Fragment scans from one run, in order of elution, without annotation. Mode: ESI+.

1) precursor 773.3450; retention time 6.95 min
strong (>30%): 254.1371 179.0710 222.1125 255.1400
medium (5-30%): 272.1485 240.1237 211.0941 208.0963 194.1181 224.1256 308.1253 340.1472 353.2111 151.0760 181.0866 134.1017 211.9856 139.0606 189.0533 149.0650 668.7604 490.2950

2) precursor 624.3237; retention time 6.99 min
strong (>30%): 196.0973
medium (5-30%): 166.0843 401.2068 254.1015 369.1847 353.1474 222.1122 197.0988 621.2377 589.1993 151.0825 166.2124 240.1095 607.2837 238.1029 178.1776 144.0832 320.1541 135.0459 164.0721 309.0830 361.3595

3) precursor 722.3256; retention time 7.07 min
strong (>30%): 294.0980 326.1233 164.0706 308.1120
medium (5-30%): 295.0996 296.1101 196.0951 351.1527 327.1292 166.0883 179.0730 131.0324 165.0745 309.1138 178.0882 221.1308 170.0974 298.1273 308.1495 333.1487 336.1562 241.2617

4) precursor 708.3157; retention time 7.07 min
strong (>30%): 308.1133 351.1546 336.1591 279.0982 280.1165 293.1129 178.0866 249.1217 223.1045 337.1469 164.0711 294.1007 221.1268 309.1138 352.1606
medium (5-30%): 222.1181 307.1647 326.1255 254.1393 243.1179 235.1098 312.1100

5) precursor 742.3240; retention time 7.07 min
strong (>30%): 240.1237 208.0971 180.1008
medium (5-30%): 222.1165 179.0694 144.0804 241.1277 209.0990 141.0563 211.0957 308.1178 163.0730 166.0896 341.1567 138.0544 392.1290 211.1232 223.1169 170.0806 312.1467 250.0993 351.1555

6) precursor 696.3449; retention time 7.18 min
strong (>30%): 268.1181 294.0984 266.1033 269.1196
medium (5-30%): 337.1379 178.0877 211.0989 222.0740 298.0883 295.0962 280.1118 235.1057 179.0961 239.1127 260.1409 295.1317 296.1086 224.0822 236.0974 267.0971 338.1388 323.1538

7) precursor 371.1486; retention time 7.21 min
strong (>30%): 371.1501
medium (5-30%): 263.0794 246.1105 271.1124 349.1481 233.1019 348.6560 247.1194 311.1256 245.1049 320.1367 153.0657 304.1198 341.1476 298.1375 259.1167 333.1387 170.0629 235.0837 292.1276 144.0778 257.1174

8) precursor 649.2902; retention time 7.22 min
strong (>30%): 252.0872 222.0757 245.1245 251.1523 254.1009
medium (5-30%): 244.1266 266.1016 236.0894 208.0912 190.0852 410.1681 223.0808 219.0887 309.1368 267.1168 212.1014 240.1218 395.1994 251.9815 253.0938 179.0900 279.1376

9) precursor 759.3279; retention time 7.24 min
strong (>30%): 240.1220 208.0970 180.1039 241.1248
medium (5-30%): 356.1532 222.1112 258.1352 402.1743 194.1199 209.0972 370.1609 341.1573 358.1686 190.0895 224.1237 144.0831 308.1097 179.0690 211.0983 223.1107 142.8698 170.0968

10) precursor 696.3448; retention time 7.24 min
strong (>30%): 268.1168 294.0958 337.1378 266.1006 222.0785
medium (5-30%): 282.1290 298.0929 269.1218 280.1218 323.1651 338.1385 312.1055 223.0773 276.0906 282.0982 352.1512 122.1027 164.0708 336.1442 267.0983 208.1023 326.1451

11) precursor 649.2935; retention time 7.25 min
strong (>30%): 252.0863 222.0749 266.1032
medium (5-30%): 236.0921 204.0670 247.1467 180.0743 251.1542 164.0710 208.0966 277.1223 211.0928 267.1042 244.1215 243.1293 190.0896 309.1512 209.0997 223.0853 265.1523 293.1466 253.0986

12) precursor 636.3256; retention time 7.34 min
strong (>30%): 208.0977 164.0702
medium (5-30%): 222.1122 210.1091 265.1543 235.1148 236.0986 401.1788 168.0873 331.0624 533.2348 289.2450 561.3182 437.0409 192.1031 141.0508 266.1642 291.0792 374.1557 512.2172 636.3202 122.0564

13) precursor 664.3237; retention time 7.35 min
strong (>30%): 236.0918 237.0947
medium (5-30%): 266.1009 250.1070 222.0741 208.0932 323.1544 252.0836 382.1801 254.1074 293.1525 240.1200 164.0682 268.1180 204.0879 174.0860 247.1081 223.8454 239.1574 243.0668 265.1565 280.1178

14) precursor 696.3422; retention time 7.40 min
strong (>30%): 268.1179 294.0964
medium (5-30%): 266.1037 337.1402 280.0815 280.1202 696.3491 267.1056 611.2978 269.1190 294.1362 295.0926 338.1380 196.0988 298.0905 211.1014 222.0734 236.0907 278.1115 282.0992 309.1490 204.1068

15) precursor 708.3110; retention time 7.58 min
strong (>30%): 294.0967 337.1413
medium (5-30%): 164.0687 295.0994 308.1125 249.1610 178.0867 182.0838 352.1589 280.1187 282.1309 312.1056 179.0902 307.1550 381.1858 293.1523 338.1489 196.0928 283.0984 351.1581 296.1046 676.3011

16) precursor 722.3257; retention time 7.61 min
strong (>30%): 308.1122 351.1554
medium (5-30%): 352.1537 178.0860 223.1443 326.1230 309.1166 296.1128 307.1642 294.0969 164.0696 336.1577 327.1239 152.0708 146.0569 381.1707 196.0974 222.1282 308.1660 165.0801 328.1298 131.0355

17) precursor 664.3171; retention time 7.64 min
strong (>30%): 236.0905
medium (5-30%): 266.1002 268.1147 208.0983 238.1077 237.0994 222.0751 194.1165 218.0804 293.1492 574.2687 204.0977 178.0856 222.1038 179.0699 240.1259 267.1073 401.2122 190.0902 423.1886 152.0749 188.0775

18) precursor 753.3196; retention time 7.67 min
strong (>30%): 409.1399 391.1249 359.1023 377.1127
medium (5-30%): 753.3128 392.1356 289.0601 410.1397 227.0796 147.1187 165.0549 363.1336 339.0994 290.0642 326.1175 341.0970 209.0706 254.1429 328.1037 95.9247 321.0834 307.0705

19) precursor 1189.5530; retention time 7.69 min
strong (>30%): 611.2947 211.0976 612.3016
medium (5-30%): 240.1227 179.0657 272.1425 254.1441 212.0990 579.2719 466.2092 145.8444 285.9910 196.0987 213.0938 273.1496 323.1432 532.2056 553.2086 223.1132 151.0775 222.1145 230.0759

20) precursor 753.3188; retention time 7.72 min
strong (>30%): 391.1285 409.1388 377.1139 359.1026
medium (5-30%): 410.1442 392.1289 165.0575 378.1176 753.3248 363.1329 373.1228 289.0612 321.0894 307.0724 209.0736 289.1028 285.1056 345.1168 240.1206 331.1087 290.0911 341.0912

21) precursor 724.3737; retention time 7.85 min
strong (>30%): 296.1482 297.1543
medium (5-30%): 196.0949 337.1364 294.0969 298.1507 308.1150 166.0847 385.1709 322.1244 182.0831 331.1312 266.1309 351.1451
weak (<5%): 336.1664 295.0985 249.1622 238.2594 298.0922 275.1005 312.0995 328.1127

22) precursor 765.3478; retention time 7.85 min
strong (>30%): 188.0690
medium (5-30%): 164.0703 351.1379 146.0601 208.0938 189.0736 340.1374 143.0791 141.0603 353.1535 343.1098 144.0829 187.9192 204.0970 170.0914 142.0667 392.1979 149.1706 311.1634 402.1537 501.1826 166.0866

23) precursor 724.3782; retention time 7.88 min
strong (>30%): 296.1494
medium (5-30%): 297.1513 196.0977 337.1372 294.0970
weak (<5%): 164.0689 298.1515 266.1373 197.1013 352.1541 264.1215 166.0848 308.1168 385.1802 295.1020 312.1181 178.0874 307.1406 217.1222 157.0608 381.1786 724.3755

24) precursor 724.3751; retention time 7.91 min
strong (>30%): 296.1485 297.1534
medium (5-30%): 308.1103 164.0710 196.0959 166.0875 351.1550 294.1015 312.1262 385.1769 342.1335 298.1622 324.1817 381.1906 178.0874 227.1030 223.1462 165.0520 328.1235 297.1166 416.8378 182.0854

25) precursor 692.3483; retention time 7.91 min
strong (>30%): 264.1224 266.0988
medium (5-30%): 278.1368 294.1349 296.1112 164.0694 294.0963 381.1768 165.0740 178.0840 308.1112 170.0952 208.0960 279.1430 297.1480 166.0883 297.1205 94.9700 346.1655 144.0781 259.1306 265.1316

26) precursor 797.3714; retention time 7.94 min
strong (>30%): 188.0700 369.1417 182.0803 146.0608
medium (5-30%): 144.0812 397.1761 240.0879 183.0887 189.0722 370.1517 143.0672 169.0599 151.1461 215.0887 147.0646 166.0379 244.1324 331.0625 307.1390 117.0596 371.1383 170.0576

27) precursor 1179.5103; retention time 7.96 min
strong (>30%): 601.2529 602.2538
medium (5-30%): 230.0779 570.2304 231.0842 569.2162 381.1769 603.2496 603.2803 552.2364 258.1479 362.1317 843.6402 551.8475 552.1888 400.2681 137.0260 349.1529 551.2218 199.2300 571.2026 423.1969

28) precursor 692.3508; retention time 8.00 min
strong (>30%): 264.1227 266.1060 278.1434
medium (5-30%): 164.0689 265.1229 266.1368 351.1549 144.0785 337.1432 307.1487 352.1474 178.1033 294.0967 294.1317 279.1338 649.3754 335.6669 102.9617 236.0985 292.1495 363.2117 193.0866

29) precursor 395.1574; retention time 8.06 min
strong (>30%): 144.0809
medium (5-30%): 145.0841 395.1592 180.0663 359.1008 226.0751 277.0909 168.0780 189.0825 287.8861 129.8762 286.1496 173.0662 370.1402 181.0880 208.1059 215.0772 329.0848 286.0938 210.0745 224.0779 321.1421

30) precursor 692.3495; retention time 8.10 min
strong (>30%): 264.1239 278.1360 363.2051
medium (5-30%): 266.1328 265.1277 296.1401 164.0728 321.1758 165.0742 268.1176 364.2000 279.1422 349.1868 352.1593 323.1499 648.3659 290.1227 307.1456 280.1554 351.1546 166.0834 649.3633

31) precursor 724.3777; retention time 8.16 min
strong (>30%): 296.1484 196.0985
medium (5-30%): 297.1520 308.1126 351.1528 309.1347 182.0823 328.1202 164.0717 275.1289 310.1610 278.7808 156.0872 264.1279 144.0810 178.0870 295.7914 312.1194 266.1528 337.1369 240.1314 352.1570

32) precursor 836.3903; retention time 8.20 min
strong (>30%): 278.1384
medium (5-30%): 279.1403 164.0683 280.1530 634.9711 130.8352 222.1337 294.1914 481.6824 266.1073 222.0685 184.9464 235.1547 236.1660 294.0924 633.1669 792.4153 195.1136 294.1368 226.1504 278.1832 342.1560

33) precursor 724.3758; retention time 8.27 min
strong (>30%): 296.1468 164.0686
medium (5-30%): 196.0973 308.1133 312.1325 182.0781 310.1609 166.0837 297.1472 294.0975 212.8441 250.1221 341.1881 379.2326 103.0565 178.0893 354.1879 564.7327 222.1231 659.2311 321.1750 515.7277

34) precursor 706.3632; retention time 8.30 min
strong (>30%): 278.1378 279.1395
medium (5-30%): 164.0696 280.1256 294.0939 337.1321 292.1573 240.1187 261.7677 179.0707 278.0465 285.1369 504.6643 481.3108 275.1435 278.0133 182.1178 310.1287 236.0802 337.1781 436.2278 202.0860

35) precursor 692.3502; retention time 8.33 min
strong (>30%): 264.1218 164.0704 278.1396 266.1367
medium (5-30%): 265.1247 178.0900 363.2053 296.1468 291.1276 322.1871 196.0995 166.0825 351.1498 648.3683 279.1351 297.1466 352.1615 321.1767 531.1965 336.1994 493.2522 354.1749

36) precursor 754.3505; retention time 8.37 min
strong (>30%): 308.1117 351.1543 309.1173 178.0867
medium (5-30%): 307.1635 352.1561 236.0939 308.1599 180.0981 322.1303 353.1591 326.1212 385.1630 239.1323 151.0656 340.1391 292.1570 109.8969 206.1137 166.0854 170.1279 311.1363

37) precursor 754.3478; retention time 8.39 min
strong (>30%): 308.1119 351.1542
medium (5-30%): 307.1693 152.0685 352.1593 296.1111 309.1152 221.1269 178.0860 341.1516 310.1286 275.1457 297.1252 340.1381 240.1212 164.0666 223.1417 282.0902 224.1423 146.0577 385.1784 222.1307

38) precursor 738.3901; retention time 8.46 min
strong (>30%): 310.1650
medium (5-30%): 312.1251 196.0976 311.1635 294.1001 145.0860 314.1374 144.0806 352.1549 104.0531 121.0508 94.9875 154.0992 281.1717 674.7651 189.0726 280.1640 440.1926 198.9858 401.2087 165.0692 143.0768

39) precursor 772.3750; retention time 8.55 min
strong (>30%): 344.1495
medium (5-30%): 345.1483 196.0962 196.0736 222.1096 331.1456 298.1299 613.9079 167.0653 394.1078 158.9596 364.1454 139.0839 166.0840 210.1088 165.0749 277.0931 414.9380 207.0647 274.1274 340.0859 385.1662

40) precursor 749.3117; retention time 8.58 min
strong (>30%): 469.1935 281.1294
medium (5-30%): 451.1869 282.1305 188.0712 365.1483 366.1523 470.2003 333.1189 144.0821 221.1131 189.0750 279.1154 280.1104 265.1354 351.1320 510.2187 264.1073 731.3095 146.0622 107.9462 283.1370

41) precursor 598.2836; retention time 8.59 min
strong (>30%): 208.0975 240.1220
medium (5-30%): 211.0976 226.1070 258.1348 138.0537 569.2317 483.2556 180.1003 209.0994 241.1175 179.0693 222.1140 353.1881 227.1106 230.0786 583.2452 399.1700 208.7981 522.2383 278.1092 142.0595

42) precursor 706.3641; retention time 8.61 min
strong (>30%): 278.1378
medium (5-30%): 279.1416 164.0712 144.0827 280.1496 307.1419 335.1946 292.1541 310.1581 165.0781 291.2052 126.0107 514.2596 175.1008 182.0989
weak (<5%): 304.3235 630.3644 222.0711 347.1436 369.0805 603.4000 106.0644

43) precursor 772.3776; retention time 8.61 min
strong (>30%): 344.1482
medium (5-30%): 345.1530 372.1757 131.0533 314.1414 312.1201 196.0955 103.0542 501.0844 441.0610 197.0996 208.0956 209.1003 132.0558 256.9532 293.8053 252.0894 339.1359 344.0873 529.1566 149.0625 188.9957

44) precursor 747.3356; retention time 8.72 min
strong (>30%): 188.0699
medium (5-30%): 146.0574 144.0795 351.1361 189.0714 164.0710 307.1417 178.0818 352.1381 353.1487 165.0775 221.1267 334.1302 408.1908 170.0578 354.1534 363.1692 405.1486 224.0895 395.1990 398.8369
weak (<5%): 632.7352

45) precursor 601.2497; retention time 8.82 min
strong (>30%): 230.0788 569.2232 601.2516 262.1064 570.2235
medium (5-30%): 362.1307 499.1827 551.2142 231.0845 477.2384 187.0358 583.2526 401.1791 381.1799 571.2227 319.1451 497.2079 208.0944 367.1579 260.1013 352.1518 263.1089

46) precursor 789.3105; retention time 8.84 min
strong (>30%): 465.2010 789.3118
medium (5-30%): 466.2034 363.1743 701.3309 421.2113 419.1932 281.1287 702.3402 325.1123 757.2810 745.3195 758.3002 279.1119 420.2011 467.2115 311.0970 341.1112 611.2696 263.0793 188.0692 322.1352

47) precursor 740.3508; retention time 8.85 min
strong (>30%): 312.1222 313.1204 310.1624 344.1446
medium (5-30%): 131.0497 103.0527 164.0715 311.1664 345.1499 411.2050 256.1404 132.0582 409.1810 369.1709 205.1162 312.1601 181.0906 697.3698 278.1380 124.0501 288.1190 441.1616

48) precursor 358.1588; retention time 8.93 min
strong (>30%): 144.0819 294.1355 217.1043 349.1563
medium (5-30%): 145.0849 169.0779 248.0949 347.1367 295.1367 293.1272 139.0348 170.0972 315.1436 156.0758 351.1774 350.1603 184.0993 129.9828 265.0239 143.0744 203.1187 277.1480

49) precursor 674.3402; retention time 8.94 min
strong (>30%): 278.1387 164.0712
medium (5-30%): 292.1518 335.1963 280.1528 279.1422 281.1630 293.1589 336.1921 166.0899 291.2072 236.1671 178.0853 363.1591 182.0616 138.9644 337.2039 307.1347 208.1072 260.1860 340.1561 254.1314

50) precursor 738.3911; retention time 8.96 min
strong (>30%): 310.1648 144.0800 311.1669
medium (5-30%): 312.1230 164.0685 166.0854 280.1538 307.1429 308.1476 196.0971 344.1476 145.0850 314.1372 131.0491 738.3919
weak (<5%): 335.1946 369.1804 197.1039 277.7346 352.1494 110.0011 242.1302

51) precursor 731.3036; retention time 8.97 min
strong (>30%): 451.1859 144.0798 452.1916 281.1292 307.1502 731.3037
medium (5-30%): 279.1088 282.1231 221.1143 261.0987 349.1393 305.1297 365.1469 221.1379 265.1437 143.0886 289.0954 367.3659 366.1538 401.1686 165.0520 450.9346

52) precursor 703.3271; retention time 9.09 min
strong (>30%): 278.1387 144.0814 292.1513 701.3425 335.1960 307.1441
medium (5-30%): 164.0687 178.0809 310.1643 263.1539 145.0796 530.1967 282.1736 236.1651 250.1447 336.2010 280.1566 657.2380 277.1774 630.3651 373.1296 305.1343

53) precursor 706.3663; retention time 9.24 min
strong (>30%): 292.1547 335.1961 293.1579 310.1613
medium (5-30%): 336.2025 278.1387 220.1279 324.1802 292.2105 144.0817 178.0866 291.2033 221.1275 280.1568 179.0690 363.1805 196.0992 307.1422 664.3605 309.1743 146.0611 311.1653

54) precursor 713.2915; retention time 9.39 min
strong (>30%): 433.1749
medium (5-30%): 434.1756 349.1479 281.1276 713.2965 235.0845 435.1836 289.1031 417.1470 227.0792 228.8853 281.2886 442.2077 210.0860 441.2037 345.1293 353.1065 432.8324 277.1016
weak (<5%): 261.0985 587.2543 686.3021

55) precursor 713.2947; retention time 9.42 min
strong (>30%): 433.1760 434.1800
medium (5-30%): 713.2892 435.1850 281.1302 349.1485
weak (<5%): 291.1050 136.0749 303.1179 387.1613 436.1901 435.2265 345.1460 434.0481 362.8595 214.1587 431.1588 166.0893 393.2158 227.0671 699.3020 416.1719

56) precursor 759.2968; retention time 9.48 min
strong (>30%): 479.1787 281.1269 480.1896
medium (5-30%): 282.1296 394.1503 393.1432 333.1094 307.1075 279.1117 144.0808 308.1201 325.0711 361.1130 326.1414 377.1134 654.2764 221.1021 264.1125 305.1993 283.1342 220.0944 274.1507

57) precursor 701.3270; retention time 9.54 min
strong (>30%): 144.0814 701.3362 307.1438
medium (5-30%): 263.1546 345.1540 277.1699 305.1265 250.1423 571.3030 248.1305 145.0795 309.1550 351.1694 598.3027 273.1269 308.1517 319.1418 318.1363 281.1244 425.1743 352.1534 134.0925

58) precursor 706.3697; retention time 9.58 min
strong (>30%): 144.0818 292.1555 293.1584
medium (5-30%): 335.1940 221.1258 369.1772 309.1591 145.0830 294.1672 208.1029 336.2036 326.1417 280.1540 307.1381 703.3519 704.3429 236.1694 278.1378 352.1534 317.1109 310.1725 280.1202

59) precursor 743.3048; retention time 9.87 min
strong (>30%): 743.3083 463.1868 464.1859 281.1262
medium (5-30%): 431.1614 232.0968 711.2964 295.1601 221.1075 363.1701 433.1716 331.1146 550.1373 432.1617 420.2115 318.0994 166.0892 266.1166 263.0670 321.1285 418.8189 504.1858

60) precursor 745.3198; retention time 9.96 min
strong (>30%): 465.1977 281.1267 745.3175 466.1996
medium (5-30%): 395.1702 421.2226 641.3210 287.1176 669.2882 419.2017 408.1954 351.1238 267.1095 433.1760 467.2152 349.1552 457.1975 422.2216 612.5580 701.3336 188.0707 671.3003

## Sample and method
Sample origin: Psychotria acuminata
MS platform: impact
Preparation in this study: Plant extracts analysed at 10x, 20x or 100x dilution by LC-MS/MS on a Bruker impact QTOF.
Study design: Leaf extracts of several Rubiaceae species (Psychotria, Palicourea, Coussarea) were profiled by LC-MS for metabolite comparison across species. Samples were run at different dilutions with several biological replicates per species.
Material: plant extract
Dose: 100x dilution
Title: Psychotria Plant Extracts
